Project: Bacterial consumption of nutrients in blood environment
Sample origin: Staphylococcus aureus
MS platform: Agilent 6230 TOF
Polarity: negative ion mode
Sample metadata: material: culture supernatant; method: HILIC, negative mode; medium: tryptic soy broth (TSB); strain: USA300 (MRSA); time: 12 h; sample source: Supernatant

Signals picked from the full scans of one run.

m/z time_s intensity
369.189 767 7.6e3
452.259 767 5.2e3
410.216 768 3.6e4
309.169 768 2.3e4
273.192 768 1.8e4
154.972 768 1.5e4
204.969 768 1.5e4
579.325 768 1.4e4
606.288 768 1.3e4
409.167 768 1.3e4
408.236 768 9.6e3
311.166 768 9.4e3
448.189 768 9.4e3
644.342 768 6.7e3
389.170 768 5.8e3
353.194 768 5.7e3
655.343 768 5.3e3
446.191 769 2.2e4
593.339 769 9.4e3
560.280 769 5.8e3
772.401 769 5.2e3
528.269 770 1.3e4
581.287 770 7.6e3
572.320 770 5.3e3
170.833 771 2.6e4
172.830 771 2.0e4
168.835 771 1.5e4
174.827 771 9.6e3
805.431 772 2.3e4
434.228 772 9.8e3
758.439 772 7.3e3
1037.996 772 6.7e3
677.370 772 5.8e3
574.190 773 1.4e4
754.330 773 8.3e3
705.231 773 7.0e3
576.188 773 6.3e3
584.221 773 6.0e3
208.932 774 1.6e4
90.141 774 1.0e4
